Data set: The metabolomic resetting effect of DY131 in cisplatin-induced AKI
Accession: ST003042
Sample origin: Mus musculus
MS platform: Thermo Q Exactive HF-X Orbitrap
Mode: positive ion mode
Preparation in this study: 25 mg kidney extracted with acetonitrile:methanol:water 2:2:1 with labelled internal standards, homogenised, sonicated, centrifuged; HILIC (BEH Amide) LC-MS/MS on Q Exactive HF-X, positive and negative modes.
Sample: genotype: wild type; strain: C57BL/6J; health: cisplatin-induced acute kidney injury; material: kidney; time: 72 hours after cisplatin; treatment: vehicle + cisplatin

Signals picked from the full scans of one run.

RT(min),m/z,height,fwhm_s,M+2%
5.30,501.1,2.5e6,4,-
5.30,626.1,1.7e6,4,-
5.30,376.0,9.6e5,5,-
5.30,276.1,8.4e5,4,-
5.30,876.1,6.4e5,4,30
5.30,125.6,4.7e5,5,-
5.31,187.0,7.0e5,6,-
5.31,113.0,7.0e5,6,-
5.33,226.1,8.1e5,5,-
5.34,105.1,9.8e5,5,-
5.36,120.1,1.6e7,21,-
5.37,102.1,2.1e6,16,-
5.37,212.1,1.9e6,4,-
5.39,118.1,2.0e7,6,-
5.39,229.2,1.2e7,5,1
5.40,276.2,2.4e6,5,-
5.40,203.1,9.9e5,5,-
5.40,318.2,7.0e5,5,20
5.40,72.1,4.2e5,5,-
5.42,141.1,1.6e7,5,-
5.42,95.1,2.4e6,5,-
5.45,182.1,3.0e6,6,-
5.47,204.1,1.1e8,4,-
5.47,241.2,1.9e6,5,-
5.47,85.0,1.8e6,4,-
5.47,262.2,1.3e6,4,-
5.47,206.1,7.1e5,4,-
5.47,144.1,4.6e5,5,-
5.51,130.1,3.3e6,4,-
5.51,188.1,2.1e6,12,-
5.53,116.1,4.5e7,4,-
5.56,192.0,2.5e6,5,-
5.57,86.9,1.1e6,6,-
5.59,332.9,1.6e7,3,-
5.59,84.9,3.2e6,6,-
5.59,182.9,5.3e5,5,-
5.61,94.9,7.0e6,8,-
5.61,96.9,9.6e5,8,-
5.61,470.8,7.2e5,5,-
5.62,136.9,8.7e7,5,15
5.62,234.9,4.5e7,5,21
5.62,332.9,3.5e7,4,28
5.62,528.8,7.3e6,4,-
5.62,430.9,7.0e6,5,-
5.62,626.8,6.4e6,4,-
5.62,530.8,3.2e6,4,-
5.62,628.8,3.1e6,4,21
5.62,432.9,2.5e6,5,-
5.62,290.9,2.0e6,6,-
5.62,724.8,1.7e6,4,-
5.62,372.8,1.4e6,6,-
5.62,822.8,1.2e6,4,-
5.62,666.8,1.0e6,5,-
5.62,336.9,9.8e5,5,-
5.62,764.7,9.8e5,5,-
5.62,726.8,9.1e5,4,-
5.62,824.8,8.1e5,4,27
5.62,920.7,7.0e5,4,-
5.62,238.9,6.8e5,5,-
5.62,862.7,6.7e5,4,-
5.62,668.8,6.7e5,5,-
5.62,922.8,6.3e5,4,-
5.62,766.7,6.3e5,5,-
5.62,960.7,5.1e5,4,-
5.62,864.7,4.9e5,5,-
5.62,140.9,4.5e5,5,-
5.62,532.8,4.5e5,5,-
5.64,176.9,1.9e7,7,20
5.64,292.9,6.2e5,5,-
5.64,568.8,5.4e5,5,-
5.64,374.8,4.6e5,6,-
5.70,286.1,1.4e6,4,-
5.71,248.1,3.4e7,5,1
5.71,102.1,1.5e6,12,-
5.73,104.1,7.6e6,10,-
5.74,222.1,4.2e5,29,-
5.76,204.1,6.1e6,7,2
5.76,218.1,5.1e6,5,-
5.77,120.1,9.5e6,10,-
5.79,130.1,9.0e5,10,-
5.81,181.0,1.3e6,30,-
5.81,131.1,1.2e6,4,-
5.84,76.1,7.0e6,7,-
5.84,230.1,5.4e5,4,-
5.85,151.1,1.0e7,5,-
5.87,160.2,1.6e6,5,-
5.88,85.1,2.4e6,6,-
5.88,146.1,5.6e5,6,-
5.90,245.1,2.9e6,5,4
5.90,283.1,1.0e6,5,8
5.90,184.1,7.4e5,5,-
5.90,201.1,4.4e5,4,-
5.93,102.1,8.1e5,13,-
5.93,187.1,4.7e5,4,-
5.95,126.1,3.7e6,7,-
5.95,109.1,9.5e5,8,-
5.95,132.1,8.3e5,5,-
5.96,160.1,4.5e5,13,-
5.98,292.2,1.0e6,4,-
6.04,344.2,6.2e5,4,-
6.07,110.0,2.4e6,4,-
6.07,360.2,9.5e5,4,-
6.09,155.1,8.1e5,4,-
6.09,174.1,6.6e5,12,-
6.09,346.2,5.8e5,4,-
6.09,111.1,5.4e5,14,-
6.12,247.1,1.4e6,4,-
6.12,116.1,1.3e6,4,-
6.12,99.1,5.5e5,5,-
6.14,90.1,1.1e7,4,-
6.14,265.1,7.4e5,6,-
6.14,122.1,4.6e5,10,-
6.15,132.1,2.3e8,4,1
6.15,263.1,7.7e6,4,-
6.15,114.1,1.5e6,5,-
6.17,154.1,6.7e7,4,-
6.17,136.0,2.5e7,3,-
6.17,285.1,4.6e6,4,-
6.17,329.1,2.4e6,3,-
6.17,216.0,1.7e6,5,-
6.17,195.1,1.0e6,3,-
6.17,170.0,9.5e5,5,-
6.18,105.0,5.3e7,3,1
6.18,176.0,3.9e7,4,-
6.18,258.0,5.9e6,4,-
6.18,340.0,3.0e6,5,-
6.18,217.1,1.4e6,4,-
6.18,298.0,9.0e5,6,-
6.18,446.0,7.9e5,5,-
6.18,482.1,6.9e5,4,-
6.18,282.0,6.2e5,4,-
6.18,158.0,4.9e5,5,-
6.20,269.0,6.4e7,4,1
6.20,187.0,5.7e7,4,1
6.20,146.0,1.5e7,4,-
6.20,351.0,1.3e7,4,-
6.20,433.0,9.4e6,4,-
6.20,293.0,9.2e6,4,-
6.20,227.0,8.6e6,4,-
6.20,515.0,5.7e6,4,-
6.20,375.0,4.1e6,4,-
6.20,539.0,3.0e6,4,-
6.20,597.0,2.7e6,4,-
6.20,621.0,1.9e6,4,-
6.20,145.0,4.3e5,53,-
6.21,129.0,3.2e7,5,-
6.21,184.1,2.6e7,4,-
6.21,457.0,2.7e6,4,-
6.21,266.1,2.7e6,3,-
6.21,250.9,2.6e6,5,-
6.21,333.0,1.5e6,4,-
6.21,398.9,1.2e6,4,-
6.21,316.9,1.2e6,4,-
6.21,480.9,9.9e5,4,-
6.21,562.9,9.0e5,4,-
6.21,415.0,8.7e5,4,-
6.21,497.0,6.4e5,4,-
6.21,211.0,5.2e5,4,-
6.21,438.9,4.7e5,4,-
6.21,579.0,4.2e5,4,-
6.23,234.9,1.0e6,5,-
6.23,168.9,6.5e5,6,-
6.24,274.9,9.1e5,5,-
6.26,162.1,1.3e8,6,1
6.26,102.1,6.4e5,6,-
6.27,118.1,2.3e6,4,-
6.27,203.1,1.2e6,4,-
6.29,120.1,2.3e6,11,-
6.29,230.1,8.4e5,5,-
6.30,132.1,1.5e7,8,-
6.32,144.1,2.6e6,4,-
6.32,125.1,6.1e5,7,-
6.33,146.1,2.9e6,4,-
6.37,129.1,3.2e6,5,-
6.37,362.2,2.1e6,4,-
6.40,190.1,7.8e5,7,-
6.41,117.1,2.1e7,4,-
6.41,99.1,2.7e6,4,-
6.41,176.1,9.6e5,5,-
6.41,256.1,6.3e5,6,-
6.41,174.1,5.7e5,17,-
6.44,90.1,2.4e6,5,-
6.44,214.1,8.0e5,8,-
6.48,241.1,2.1e6,4,-
6.48,263.1,1.5e6,4,-
6.48,246.1,5.1e5,9,-
6.49,229.2,7.4e6,5,-
6.49,393.2,1.6e6,4,-
6.49,148.0,1.2e6,8,-
6.51,136.1,2.7e6,18,2
6.51,406.1,8.9e5,5,-
6.51,111.1,5.3e5,18,-
6.52,217.1,1.2e6,5,-
6.54,314.2,2.1e6,5,-
6.55,104.1,1.0e7,4,-
6.55,86.1,2.5e6,4,-
6.55,87.0,2.2e6,4,-
6.55,302.2,1.5e6,4,-
6.57,231.2,5.9e5,5,-
6.57,258.1,5.5e5,4,-
